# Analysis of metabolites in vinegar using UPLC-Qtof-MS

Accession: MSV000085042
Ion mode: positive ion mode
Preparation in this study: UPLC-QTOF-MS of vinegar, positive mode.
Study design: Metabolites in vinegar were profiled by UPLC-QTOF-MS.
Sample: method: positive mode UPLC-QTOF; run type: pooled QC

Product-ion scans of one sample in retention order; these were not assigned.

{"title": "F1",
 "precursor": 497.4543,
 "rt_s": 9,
 "m_z": [85.0935, 71.0796, 111.0331, 101.0529, 184.0618, 129.0439, 99.1071, 113.1243, 127.1347, 226.2028, 86.0893, 129.0540, 57.0640],
 "rel": [100, 96, 73, 73, 70, 69, 49, 44, 35, 31, 19, 12, 8]}

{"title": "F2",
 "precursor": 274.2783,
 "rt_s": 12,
 "m_z": [77.0178, 256.2424, 106.0765, 88.0699, 126.9621, 201.0277, 95.0845, 186.0829, 75.0226, 181.0797, 102.0834, 76.0188, 57.0647, 183.0911, 175.1087, 168.9727, 196.0948, 228.0802, 141.0856, 102.0466, 81.0641, 165.0973],
 "rel": [100, 54, 49, 44, 35, 34, 33, 31, 28, 28, 26, 20, 17, 17, 17, 16, 16, 15, 15, 15, 13, 13]}

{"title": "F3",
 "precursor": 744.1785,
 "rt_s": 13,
 "m_z": [429.0578, 355.0421, 489.0254, 425.2857, 548.9888, 637.0318, 534.9427, 711.0439, 543.0919, 414.9928, 89.1207, 281.0321, 221.0725, 88.0958, 340.9996],
 "rel": [100, 60, 44, 22, 20, 19, 18, 16, 14, 9, 7, 5, 5, 4, 3]}

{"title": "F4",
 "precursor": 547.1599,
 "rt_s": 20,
 "m_z": [529.1035, 274.0623, 529.1318, 226.1149, 224.0948, 227.7658],
 "rel": [100, 69, 61, 23, 23, 6]}

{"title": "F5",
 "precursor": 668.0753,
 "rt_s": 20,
 "m_z": [668.0775, 516.0555, 390.9926, 511.0257, 496.0156, 503.0599, 374.9953, 651.0734, 666.0637, 502.0466, 622.0822, 512.0344, 293.0797, 528.0014, 650.0602, 535.0460, 156.0435, 556.0059, 361.9995],
 "rel": [100, 81, 26, 24, 22, 19, 16, 14, 10, 6, 5, 4, 4, 3, 3, 3, 3, 2, 2]}

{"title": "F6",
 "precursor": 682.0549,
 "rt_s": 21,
 "m_z": [668.0762, 516.0581, 390.9894, 496.0145, 511.0290, 503.0584, 651.0894, 517.0464, 374.9894, 622.0836, 665.4628, 682.0541, 650.0798, 377.9898, 556.0070, 528.0084, 512.0493, 651.0555, 376.9993, 535.0645, 518.0418, 514.0238],
 "rel": [100, 72, 20, 16, 16, 15, 13, 10, 9, 7, 7, 7, 6, 5, 4, 4, 4, 3, 3, 2, 2, 2]}

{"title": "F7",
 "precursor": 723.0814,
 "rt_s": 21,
 "m_z": [682.0446, 683.0536, 567.0802, 517.0268, 723.0770, 705.0604, 511.0083, 723.0873, 680.0934, 391.0005],
 "rel": [100, 89, 26, 25, 24, 17, 15, 12, 6, 4]}

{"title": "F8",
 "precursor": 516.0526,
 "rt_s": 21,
 "m_z": [429.3799, 165.0888, 205.1226, 233.1603, 289.2160, 411.3594, 229.1734, 215.1414, 219.1240, 177.0935, 303.2330, 303.2470, 163.1057, 71.0869, 143.0133, 201.1248],
 "rel": [100, 77, 33, 26, 14, 14, 13, 10, 8, 7, 6, 6, 4, 4, 4, 4]}

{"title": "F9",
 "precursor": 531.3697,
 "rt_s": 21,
 "m_z": [516.0466, 417.3358, 253.1824, 109.1049, 531.3748, 97.1029, 104.9961, 405.3379, 127.0381, 115.0358, 183.0974, 83.0885],
 "rel": [100, 90, 85, 33, 29, 28, 26, 25, 25, 20, 17, 6]}

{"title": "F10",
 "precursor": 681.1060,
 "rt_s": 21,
 "m_z": [646.0060, 664.4537, 664.0953, 663.4594, 625.3868, 608.3851, 645.9828, 635.0912, 516.0833],
 "rel": [100, 91, 39, 23, 20, 15, 10, 5, 5]}

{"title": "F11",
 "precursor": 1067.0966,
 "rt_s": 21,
 "m_z": [728.1046, 1026.0751, 1026.1432, 998.0788, 668.0692, 669.0700],
 "rel": [100, 59, 25, 20, 13, 3]}

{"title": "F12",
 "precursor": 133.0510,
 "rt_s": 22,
 "m_z": [104.0410, 105.0247, 77.0324, 78.0406, 105.0506, 73.0403, 51.0196],
 "rel": [100, 46, 26, 14, 7, 6, 3]}

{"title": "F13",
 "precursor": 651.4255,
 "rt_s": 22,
 "m_z": [651.4273, 379.1674, 435.2200, 222.0379, 323.0871, 225.0558, 375.9971, 323.1149, 239.0710, 379.1456, 435.2459],
 "rel": [100, 36, 30, 29, 23, 16, 10, 9, 8, 8, 5]}

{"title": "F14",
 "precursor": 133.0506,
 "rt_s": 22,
 "m_z": [104.0411, 105.0261, 77.0313, 78.0388, 105.0525, 78.0487],
 "rel": [100, 24, 12, 7, 5, 3]}

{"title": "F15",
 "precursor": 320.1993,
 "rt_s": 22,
 "m_z": [189.0913, 264.1444, 320.2016, 235.1273, 222.0965, 305.1780, 224.1131, 234.0869, 117.0591, 105.0634],
 "rel": [100, 37, 26, 16, 15, 14, 12, 9, 7, 6]}

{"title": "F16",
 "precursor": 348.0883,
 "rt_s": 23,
 "m_z": [268.1343, 98.9851, 250.1180, 204.1842, 130.0643, 123.0422, 132.0781, 131.0781],
 "rel": [100, 30, 15, 13, 13, 8, 5, 3]}

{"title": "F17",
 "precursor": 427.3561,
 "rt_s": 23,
 "m_z": [281.1178, 361.0770, 263.1093, 133.0628, 314.0980, 379.0805, 165.0873, 235.1122, 361.0922, 359.9666, 314.1160, 213.0231, 161.0573, 175.1200, 149.0588, 107.0521, 145.0628],
 "rel": [100, 86, 55, 51, 40, 35, 19, 17, 17, 13, 12, 10, 9, 6, 5, 5, 3]}

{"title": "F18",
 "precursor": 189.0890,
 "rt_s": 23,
 "m_z": [106.8934, 174.0469, 128.0599, 146.0622, 161.0849],
 "rel": [100, 47, 24, 17, 9]}

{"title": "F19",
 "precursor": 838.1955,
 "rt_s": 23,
 "m_z": [223.0750, 428.1152, 411.0930, 206.0479, 633.1540, 429.1251],
 "rel": [100, 36, 22, 19, 5, 2]}

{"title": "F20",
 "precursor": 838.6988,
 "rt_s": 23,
 "m_z": [223.0732, 428.1157, 411.0932, 206.0487, 224.0769, 412.0979, 633.1517, 429.1118, 634.1569, 429.1392],
 "rel": [100, 42, 19, 17, 12, 9, 9, 7, 3, 2]}

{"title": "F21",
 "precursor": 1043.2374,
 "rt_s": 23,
 "m_z": [428.1174, 633.1558, 223.0749, 838.1990, 411.0909, 616.1293, 839.2021, 206.0461, 634.1625, 1043.2385, 429.1108],
 "rel": [100, 37, 28, 15, 10, 6, 5, 5, 4, 4, 3]}

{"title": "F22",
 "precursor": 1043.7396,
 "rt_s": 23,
 "m_z": [428.1174, 633.1536, 223.0748, 429.1223, 411.0960, 838.1936, 634.1620, 616.1243, 838.2253, 839.1891, 635.1570, 840.2167, 430.1109, 839.2183, 206.0445, 821.1604, 412.0922, 617.1460, 224.0771, 618.1108],
 "rel": [100, 47, 28, 26, 19, 18, 14, 9, 8, 6, 6, 6, 5, 5, 5, 5, 4, 4, 2, 2]}

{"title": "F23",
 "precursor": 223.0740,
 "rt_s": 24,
 "m_z": [149.0227, 207.0302, 191.0022, 168.0542, 73.0465, 88.0453, 87.0416],
 "rel": [100, 59, 57, 20, 20, 7, 4]}

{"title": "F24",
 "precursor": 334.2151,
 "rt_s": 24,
 "m_z": [164.0700, 250.1229, 264.1373, 334.2180, 236.1134, 135.0693, 249.1181, 222.0925, 222.1269, 163.0591, 248.1057, 263.1328, 208.0808, 140.0234, 134.0597, 209.0693, 207.0640, 234.0966, 91.0558, 122.0546, 291.1581, 235.0933],
 "rel": [100, 83, 42, 31, 27, 26, 23, 23, 23, 21, 19, 17, 15, 13, 12, 10, 10, 8, 8, 7, 7, 6]}

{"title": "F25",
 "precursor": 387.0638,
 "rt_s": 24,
 "m_z": [247.0865, 132.0428, 264.0922, 250.1226, 219.0959, 307.1022, 155.0369, 248.1057, 134.0588, 235.0702, 235.0875, 222.0829, 172.0373, 134.0675, 133.0592, 265.1072],
 "rel": [100, 76, 40, 17, 10, 9, 8, 8, 8, 8, 8, 7, 6, 6, 6, 5]}

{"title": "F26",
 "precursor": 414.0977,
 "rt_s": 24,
 "m_z": [379.0682, 149.0935, 397.0877, 297.1095, 133.0648, 189.1237, 315.1216, 299.1083, 279.1038, 164.0668, 380.0905, 379.0203, 377.0726, 163.1084, 134.0626],
 "rel": [100, 71, 53, 40, 36, 28, 20, 19, 15, 14, 13, 13, 13, 3, 3]}

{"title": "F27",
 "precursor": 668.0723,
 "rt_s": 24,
 "m_z": [668.0751, 516.0521, 390.9893, 503.0500, 511.0250, 374.9900, 496.0078, 156.0421, 622.0781, 651.0798, 651.0544, 502.0365, 556.0156, 527.9960, 331.0204, 293.0690, 121.0107, 457.0585, 392.0068, 382.0259, 512.0426, 496.0451],
 "rel": [100, 56, 28, 23, 14, 14, 13, 9, 7, 6, 5, 5, 4, 4, 4, 3, 3, 3, 3, 3, 2, 2]}

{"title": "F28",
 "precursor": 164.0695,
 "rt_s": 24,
 "m_z": [122.0506, 94.0566, 118.0546, 146.0472, 91.0482, 119.0412, 104.0406, 136.0639, 77.0315, 55.0145, 117.0476, 94.0195, 110.0498, 134.0515, 116.0418, 65.0335],
 "rel": [100, 40, 34, 16, 15, 9, 8, 6, 5, 4, 4, 4, 3, 2, 2, 2]}

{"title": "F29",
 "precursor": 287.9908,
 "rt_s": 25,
 "m_z": [285.0845, 242.0541, 164.0715, 270.2372, 271.0615, 243.0617, 106.0905, 119.0827, 271.0713, 88.0739, 122.0561, 81.0736],
 "rel": [100, 39, 36, 36, 31, 29, 26, 14, 10, 9, 7, 6]}

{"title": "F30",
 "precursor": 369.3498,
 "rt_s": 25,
 "m_z": [287.0526, 369.3519, 215.1770, 327.0828, 132.0442, 161.1300, 135.1145, 175.1416, 226.0840, 203.1836, 289.0667, 286.0553, 243.2194, 95.0869, 189.1665, 71.0823, 153.0118, 147.1136, 233.2247, 57.0741, 83.0821, 164.0670],
 "rel": [100, 37, 25, 13, 12, 10, 10, 9, 9, 7, 6, 6, 5, 5, 5, 4, 4, 4, 4, 3, 3, 3]}

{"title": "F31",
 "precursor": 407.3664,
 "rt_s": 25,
 "m_z": [164.0695, 297.1095, 279.1085, 133.0636, 255.2163, 395.0768, 203.1866, 244.0282, 407.3671, 377.0815, 313.0736, 274.0908, 227.1806, 191.1775, 379.1283, 135.1139, 95.0841, 69.0691, 123.1178],
 "rel": [100, 19, 12, 10, 8, 8, 7, 7, 6, 6, 5, 5, 4, 4, 4, 3, 3, 2, 2]}

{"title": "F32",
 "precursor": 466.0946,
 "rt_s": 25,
 "m_z": [384.1383, 244.0275, 424.0997, 369.2972, 409.0774, 466.0886, 164.0666, 317.0261, 151.0935, 411.0703, 386.0505, 152.0956, 137.1366, 89.0573, 342.1259],
 "rel": [100, 38, 35, 28, 20, 20, 19, 19, 15, 13, 10, 5, 5, 4, 4]}

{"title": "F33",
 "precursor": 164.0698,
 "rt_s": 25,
 "m_z": [122.0501, 118.0557, 94.0572, 91.0466, 146.0495, 104.0406, 119.0387, 136.0656, 77.0318, 55.0123, 128.0386, 134.0476, 117.0499, 108.0748],
 "rel": [100, 43, 37, 23, 16, 14, 8, 7, 6, 4, 3, 3, 2, 2]}

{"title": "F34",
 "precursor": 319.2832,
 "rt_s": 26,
 "m_z": [132.0441, 247.0873, 144.0412, 120.0427, 133.0559, 279.0757, 219.0893, 134.0587, 131.0591, 89.0569, 265.0912, 278.0697, 251.9923, 223.9780, 237.1022, 162.0524, 196.9632, 104.0456],
 "rel": [100, 87, 25, 22, 22, 15, 15, 13, 12, 11, 9, 8, 7, 7, 5, 3, 2, 2]}

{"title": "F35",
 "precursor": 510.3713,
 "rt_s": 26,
 "m_z": [377.3203, 391.3360, 295.2417, 430.3313, 510.3708, 414.2668, 229.2036, 213.1652, 173.1355, 159.1104, 147.1153, 307.2554, 225.1660, 109.1012],
 "rel": [100, 21, 20, 19, 16, 6, 6, 4, 4, 4, 4, 4, 3, 2]}

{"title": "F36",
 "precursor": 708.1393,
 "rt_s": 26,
 "m_z": [248.0709, 231.0446, 151.0860, 134.0586, 377.3179, 510.3813],
 "rel": [100, 84, 54, 19, 3, 3]}

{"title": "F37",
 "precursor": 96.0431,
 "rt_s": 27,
 "m_z": [68.0425, 78.0286, 41.0363, 67.0384, 53.0023],
 "rel": [100, 86, 39, 30, 4]}

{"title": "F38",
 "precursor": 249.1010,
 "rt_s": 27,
 "m_z": [132.0438, 249.1036, 110.0582, 152.0706, 247.0906, 128.0482, 118.0649, 135.0629, 220.0883, 104.0484, 151.1095, 134.0602, 77.0369, 221.0550, 221.1073],
 "rel": [100, 22, 18, 17, 9, 8, 8, 4, 4, 3, 3, 3, 2, 2, 2]}

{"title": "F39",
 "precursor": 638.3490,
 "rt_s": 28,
 "m_z": [620.3467, 638.3486, 505.3042, 491.2864, 522.3756, 407.3311, 475.2882, 487.2901, 473.2726, 189.1658, 540.3922, 203.1413, 389.3224, 146.0583, 201.1604, 334.2265, 377.3165, 212.1093, 473.2996, 332.2063, 175.1451, 493.2928],
 "rel": [100, 62, 58, 30, 30, 29, 25, 16, 15, 14, 12, 12, 11, 10, 8, 7, 7, 6, 6, 6, 6, 5]}

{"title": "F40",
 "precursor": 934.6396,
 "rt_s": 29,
 "m_z": [934.6483, 749.4313, 693.3687, 805.4930, 731.4182, 637.3002, 527.3016, 861.5584, 899.6102, 787.4838, 843.5464, 675.3557, 583.3625, 471.2392, 581.2383, 917.6196, 639.4264],
 "rel": [100, 80, 25, 25, 10, 8, 8, 7, 4, 4, 3, 3, 2, 2, 2, 2, 2]}

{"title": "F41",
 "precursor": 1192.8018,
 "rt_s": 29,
 "m_z": [934.6500, 749.4316, 1192.8068, 693.3646, 805.4835, 1119.7268, 1063.6499, 731.4177, 861.5448, 259.1718, 637.2968, 1175.7865, 843.5437, 527.2981, 675.3574, 1007.5983, 787.4856, 897.5977, 581.2369],
 "rel": [100, 62, 39, 22, 18, 11, 10, 10, 10, 8, 8, 8, 6, 5, 4, 3, 3, 3, 3]}

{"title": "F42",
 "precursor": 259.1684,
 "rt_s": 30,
 "m_z": [203.0897, 188.0691, 57.0659, 162.0409, 175.1034, 231.1580, 161.0501, 161.0853, 215.1306, 145.0859, 159.0675, 157.0866, 101.0487],
 "rel": [100, 81, 30, 15, 12, 10, 8, 8, 8, 6, 5, 3, 3]}

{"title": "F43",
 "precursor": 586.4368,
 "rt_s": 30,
 "m_z": [530.3775, 586.4422, 474.3144, 119.0851, 418.2492, 531.2746, 133.0644, 531.2971],
 "rel": [100, 75, 52, 27, 4, 3, 3, 2]}

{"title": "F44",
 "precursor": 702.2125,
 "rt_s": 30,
 "m_z": [371.1024, 355.0710, 429.0900, 445.1215, 223.0629, 341.0222, 297.0837, 281.0519, 307.2633, 599.5101, 337.2732, 267.0002, 503.1196],
 "rel": [100, 88, 78, 53, 21, 20, 18, 16, 16, 13, 6, 4, 3]}

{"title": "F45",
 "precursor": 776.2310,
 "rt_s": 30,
 "m_z": [371.1041, 445.1216, 429.0887, 355.0713, 281.0513, 503.1094, 297.0836, 341.0150, 223.0672, 519.1273, 702.5917, 415.0391, 307.2618, 519.1538, 776.2388, 760.0214, 725.1635, 702.4351, 702.5688],
 "rel": [100, 47, 46, 44, 23, 19, 13, 11, 9, 5, 5, 4, 4, 3, 2, 2, 2, 2, 2]}

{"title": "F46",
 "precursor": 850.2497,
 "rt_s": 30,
 "m_z": [371.1029, 445.1202, 355.0694, 429.0886, 503.1042, 281.0508, 297.0805, 519.1486, 341.0090, 223.0603, 577.5095, 815.2116, 577.1328, 221.0837, 850.2521, 832.0724, 295.0969],
 "rel": [100, 68, 57, 29, 19, 11, 9, 9, 8, 7, 6, 6, 5, 4, 3, 2, 2]}

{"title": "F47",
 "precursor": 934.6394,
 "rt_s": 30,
 "m_z": [934.6448, 749.4290, 693.3657, 805.4904, 731.4240, 637.2998, 527.3024, 861.5527, 787.4772, 639.4283, 843.5404, 675.3583, 899.6104, 583.3685, 581.2380],
 "rel": [100, 76, 25, 24, 10, 7, 6, 6, 4, 3, 3, 2, 2, 2, 2]}

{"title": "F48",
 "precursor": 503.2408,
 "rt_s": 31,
 "m_z": [105.0691, 119.0849, 119.0482, 377.1842, 133.0668, 415.0413, 489.3613, 488.2548, 281.0600, 284.2196, 129.0514, 354.9854, 111.0433, 485.4178, 121.0657, 263.1281, 249.1160, 383.1884, 79.0599, 91.0539, 167.0808],
 "rel": [100, 96, 16, 9, 7, 6, 5, 5, 5, 4, 4, 4, 4, 4, 3, 3, 3, 3, 3, 2, 2]}

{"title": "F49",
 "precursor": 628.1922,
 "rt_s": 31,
 "m_z": [355.0716, 371.1049, 429.0858, 223.0646, 445.1274, 611.4783, 281.0529, 341.0179, 119.0847, 297.0837, 531.2794, 263.1310, 267.0037, 89.0583, 285.2803, 299.0623, 221.1452, 329.3057],
 "rel": [100, 64, 17, 16, 15, 12, 12, 11, 9, 7, 7, 6, 4, 3, 2, 2, 2, 2]}

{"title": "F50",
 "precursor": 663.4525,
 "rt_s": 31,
 "m_z": [607.3961, 663.4600, 551.3344, 495.2697],
 "rel": [100, 71, 55, 16]}

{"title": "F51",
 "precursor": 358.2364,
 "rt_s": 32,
 "m_z": [325.2854, 256.2647, 307.2746, 271.2081, 139.0853, 123.1174, 358.2363, 119.0845, 81.0685, 198.2211, 157.0979, 95.0841, 121.0994, 105.0693, 93.0683, 175.1473, 173.1316, 133.1003, 88.0744, 199.1496, 159.1178, 107.0849],
 "rel": [100, 94, 90, 14, 12, 10, 9, 9, 7, 7, 7, 7, 6, 6, 5, 5, 5, 5, 5, 4, 4, 4]}

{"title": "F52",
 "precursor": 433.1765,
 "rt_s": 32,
 "m_z": [119.0848, 405.2724, 135.0803, 267.1192, 418.2710, 405.3350, 105.0706, 377.2250, 133.0661, 405.2034, 147.0791, 151.0702, 327.1820, 231.1501, 415.1793, 415.2737, 389.2327, 377.2116, 133.0988, 91.0554, 325.2865, 306.1837],
 "rel": [100, 11, 9, 9, 8, 7, 6, 6, 5, 5, 4, 4, 4, 3, 2, 2, 2, 2, 2, 2, 2, 2]}

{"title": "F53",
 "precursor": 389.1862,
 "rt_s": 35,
 "m_z": [105.0688, 106.0724, 107.0754, 121.0647, 122.0670],
 "rel": [100, 55, 14, 3, 2]}

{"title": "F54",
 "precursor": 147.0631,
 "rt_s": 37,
 "m_z": [130.0403, 117.0541, 64.9258, 130.0285, 130.0619, 117.0634, 105.0699, 118.0640, 107.0514, 102.0318, 120.0449, 92.0462, 91.0526, 79.0525, 73.0458, 69.0343, 119.0635, 92.0590, 132.0785, 91.0611, 77.0361, 93.0561],
 "rel": [100, 62, 51, 50, 48, 31, 28, 27, 22, 19, 17, 17, 17, 14, 13, 13, 13, 11, 11, 11, 7, 4]}

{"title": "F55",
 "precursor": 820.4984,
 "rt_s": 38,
 "m_z": [820.5061, 803.4769, 699.4140, 595.3474, 477.2796, 655.3900, 133.0852, 373.2158, 329.1934, 672.4078, 551.3179, 177.1120, 89.0584, 265.1665, 221.1365, 105.0690, 397.2445, 507.2943, 309.1909],
 "rel": [100, 40, 26, 9, 4, 4, 3, 3, 3, 2, 2, 2, 1, 1, 1, 1, 1, 1, 1]}

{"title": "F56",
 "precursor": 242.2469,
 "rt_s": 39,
 "m_z": [162.0547, 144.0444, 212.2358, 242.2502],
 "rel": [100, 44, 11, 3]}

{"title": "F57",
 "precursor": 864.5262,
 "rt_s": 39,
 "m_z": [864.5333, 847.5081, 743.4420, 699.4171, 639.3824, 716.4398, 477.2830, 329.1921, 177.1135, 133.0847, 595.3478, 373.2204, 655.3919, 847.6036, 803.4766, 521.3044, 265.1678, 221.1390, 89.0587],
 "rel": [100, 26, 14, 4, 2, 2, 2, 2, 2, 2, 2, 1, 1, 1, 1, 1, 1, 1, 1]}

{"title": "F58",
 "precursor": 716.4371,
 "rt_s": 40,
 "m_z": [716.4437, 699.4185, 595.3518, 133.0856, 373.2191, 177.1119, 105.0682, 89.0587, 225.1275, 269.1537, 221.1368, 417.2430, 491.2868, 313.1786, 329.1923, 573.4024, 265.1646, 507.2986, 309.1912, 593.3549, 251.1448, 655.3937],
 "rel": [100, 88, 59, 16, 15, 13, 6, 6, 6, 5, 5, 4, 4, 3, 3, 3, 3, 3, 3, 3, 2, 2]}

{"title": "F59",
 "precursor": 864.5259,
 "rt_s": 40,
 "m_z": [864.5342, 847.5053, 743.4409, 716.4415, 699.4105, 595.3508, 847.6147, 639.3730, 373.2188, 847.5848, 133.0864, 477.2863, 177.1155, 329.1921, 423.2956, 221.1381, 353.2190, 309.1935, 105.0684, 417.2397, 265.1624, 521.3099],
 "rel": [100, 28, 13, 12, 10, 8, 3, 3, 3, 2, 2, 2, 2, 2, 1, 1, 1, 1, 1, 1, 1, 1]}

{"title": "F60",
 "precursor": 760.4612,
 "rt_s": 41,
 "m_z": [760.4702, 743.4435, 639.3759, 373.2181, 133.0849, 177.1128, 89.0584, 417.2429, 105.0696, 535.3137, 313.1797, 221.1402, 265.1662, 309.1939, 225.1256, 269.1541, 617.4327, 329.1920, 634.4535, 353.2171, 251.1412, 699.4200],
 "rel": [100, 56, 19, 7, 6, 5, 3, 3, 2, 2, 2, 2, 2, 2, 2, 2, 2, 2, 2, 2, 1, 1]}
